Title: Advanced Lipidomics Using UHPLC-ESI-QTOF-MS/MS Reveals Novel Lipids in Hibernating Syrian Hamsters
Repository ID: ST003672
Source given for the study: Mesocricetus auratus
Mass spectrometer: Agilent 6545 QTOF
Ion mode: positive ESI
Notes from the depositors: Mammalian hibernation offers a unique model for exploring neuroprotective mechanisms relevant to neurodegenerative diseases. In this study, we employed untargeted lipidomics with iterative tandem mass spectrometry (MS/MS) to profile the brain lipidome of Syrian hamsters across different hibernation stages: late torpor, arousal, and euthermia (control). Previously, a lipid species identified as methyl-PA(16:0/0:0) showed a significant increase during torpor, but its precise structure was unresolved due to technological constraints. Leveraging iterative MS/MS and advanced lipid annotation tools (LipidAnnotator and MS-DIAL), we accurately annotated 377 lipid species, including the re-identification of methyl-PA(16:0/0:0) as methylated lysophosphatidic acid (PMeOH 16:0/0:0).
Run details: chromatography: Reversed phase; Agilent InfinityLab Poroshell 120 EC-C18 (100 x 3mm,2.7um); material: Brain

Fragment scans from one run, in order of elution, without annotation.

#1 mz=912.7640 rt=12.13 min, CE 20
```text
912.758	8
894.439	4
874.478	4
836.697	5
828.583	7
825.544	5
783.593	8
737.039	4
674.656	2
645.596	2
355.068	9
353.221	4
329.172	7
235.095	4
86.093	6
60.057	10
59.060	100
```

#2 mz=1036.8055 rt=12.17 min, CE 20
```text
992.588	12
979.751	32
973.375	97
960.640	27
960.532	32
932.567	21
858.466	41
632.389	40
439.153	25
374.362	29
367.087	26
59.062	100
```

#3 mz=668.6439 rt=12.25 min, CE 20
```text
668.652	23
651.650	4
650.645	27
650.599	3
633.569	6
437.392	7
395.364	2
379.166	4
366.275	2
352.339	4
312.296	5
311.297	11
300.185	2
283.262	14
281.245	9
244.955	3
135.118	2
74.093	8
59.061	100
```

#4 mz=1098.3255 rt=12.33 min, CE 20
```text
855.230	3
89.059	2
86.098	2
60.058	7
59.061	100
```

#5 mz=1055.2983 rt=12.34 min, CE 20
```text
1055.294	79
1048.462	16
1038.256	12
922.974	12
887.987	12
857.845	12
822.977	16
817.177	20
803.871	13
644.037	28
564.068	15
505.102	13
503.106	36
430.091	33
429.093	58
428.250	42
357.064	18
356.069	33
355.067	100
354.294	15
352.288	12
301.025	16
297.104	27
295.100	18
282.056	22
281.048	21
266.997	25
197.030	43
```

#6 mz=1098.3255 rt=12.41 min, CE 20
```text
1040.799	8
989.086	4
988.397	6
966.391	8
935.169	3
868.936	4
683.224	5
300.987	8
59.061	100
```

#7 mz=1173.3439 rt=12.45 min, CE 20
```text
1173.344	3
1129.164	2
1062.181	5
1040.978	3
1030.261	2
948.964	2
927.403	2
846.276	2
648.070	2
611.436	3
60.064	13
59.060	100
```

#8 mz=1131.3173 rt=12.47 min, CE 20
```text
1131.310	100
1121.689	7
1119.257	5
1114.284	9
1043.821	13
982.866	4
977.033	10
967.202	5
922.869	6
905.935	12
654.140	5
647.328	6
613.477	11
504.106	18
444.143	9
434.069	8
432.087	21
431.083	6
430.088	57
429.101	15
409.225	11
369.121	7
355.066	14
296.110	10
295.100	10
282.050	30
222.085	9
74.045	14
```

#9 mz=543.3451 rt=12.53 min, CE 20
```text
372.978	14
372.947	22
363.161	43
328.211	10
286.894	12
275.937	51
269.212	39
213.011	8
181.121	10
170.117	67
133.088	21
59.059	100
58.971	22
```

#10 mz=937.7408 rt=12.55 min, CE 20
```text
810.500	5
783.388	6
754.061	3
672.075	2
569.329	2
255.057	8
177.162	8
166.994	4
128.106	4
59.061	100
```

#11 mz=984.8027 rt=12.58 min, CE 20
```text
984.796	100
852.951	10
814.107	28
808.947	15
796.002	7
689.416	10
605.548	49
577.516	95
505.104	13
504.105	12
463.364	7
429.381	10
380.254	28
220.905	5
76.996	12
59.059	54
```

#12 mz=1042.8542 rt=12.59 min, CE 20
```text
1042.862	42
1040.193	10
1025.814	5
998.301	5
985.808	22
984.794	100
967.269	12
930.591	12
923.628	8
917.426	8
906.404	4
901.576	8
867.778	10
866.990	7
856.283	5
850.914	9
821.068	8
702.152	12
693.026	9
636.538	4
635.539	38
578.515	6
577.519	39
408.283	10
311.314	11
310.309	17
309.220	9
59.060	29
```

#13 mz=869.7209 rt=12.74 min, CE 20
```text
869.730	3
809.483	6
738.130	4
714.559	8
665.337	3
664.635	6
662.084	4
618.194	4
607.559	2
468.422	5
257.980	3
59.061	100
```

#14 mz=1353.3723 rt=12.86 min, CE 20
```text
1353.367	100
1327.022	4
1285.161	9
1265.213	4
1256.967	5
1176.893	6
1170.988	3
1134.193	16
944.504	16
713.129	5
505.097	18
504.113	4
433.077	15
430.088	39
429.086	25
420.981	6
402.990	16
371.108	8
360.833	10
356.075	25
355.066	34
341.015	16
297.108	9
163.114	4
```

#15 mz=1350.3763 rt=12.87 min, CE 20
```text
1350.360	88
1274.826	17
1238.676	21
1130.882	25
1018.718	11
577.136	34
563.077	9
503.101	100
429.087	90
369.117	20
355.067	46
295.100	18
281.053	56
221.085	29
207.030	39
```

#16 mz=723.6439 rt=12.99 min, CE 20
```text
707.412	4
664.455	4
590.989	3
335.006	6
159.116	4
60.060	14
59.061	100
```

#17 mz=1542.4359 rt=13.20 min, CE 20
```text
1542.432	28
1482.012	6
1453.884	12
1450.387	5
1381.679	6
1366.808	11
1273.449	3
60.065	5
59.061	100
```

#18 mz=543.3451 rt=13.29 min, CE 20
```text
381.921	59
371.223	35
217.960	35
201.116	37
171.103	48
59.062	100
```

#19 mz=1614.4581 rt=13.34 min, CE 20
```text
1614.443	11
1519.231	9
1413.543	3
1413.269	4
1052.307	2
59.061	100
46.065	4
```

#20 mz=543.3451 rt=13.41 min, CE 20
```text
485.356	20
461.301	16
452.415	36
377.211	100
347.009	11
314.993	26
296.942	35
273.137	31
128.114	19
127.109	63
59.059	93
58.075	57
```

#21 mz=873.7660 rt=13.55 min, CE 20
```text
800.488	6
785.910	8
742.215	6
741.973	6
740.947	4
689.654	5
687.620	2
644.077	5
588.941	4
479.006	2
403.025	3
177.111	6
172.991	8
128.154	4
101.094	5
59.060	100
```

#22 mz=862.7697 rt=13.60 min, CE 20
```text
780.696	5
425.960	3
370.987	8
152.929	4
59.061	100
```

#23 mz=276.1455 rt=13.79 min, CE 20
```text
234.185	94
216.232	14
87.044	100
57.035	99
```

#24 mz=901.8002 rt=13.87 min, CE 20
```text
841.028	3
814.406	3
756.584	6
753.470	6
726.007	11
717.359	3
682.000	6
483.238	7
329.021	5
241.003	8
59.061	100
```

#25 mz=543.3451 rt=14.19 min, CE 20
```text
363.215	33
329.021	47
173.096	22
59.061	100
```

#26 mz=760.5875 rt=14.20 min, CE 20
```text
629.106	37
539.029	38
537.008	29
463.080	18
285.287	30
251.126	84
213.009	37
80.951	100
45.033	80
```

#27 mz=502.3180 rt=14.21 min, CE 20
```text
412.303	47
287.264	32
258.986	18
241.000	100
230.978	42
203.123	24
133.104	31
133.084	41
```

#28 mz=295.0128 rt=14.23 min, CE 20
```text
204.944	16
193.093	14
171.117	9
162.103	11
131.007	25
125.071	11
76.998	100
59.064	6
57.071	2
43.056	7
```

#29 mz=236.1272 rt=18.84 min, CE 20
```text
178.121	32
177.056	30
137.114	10
128.950	100
121.064	73
105.070	36
```
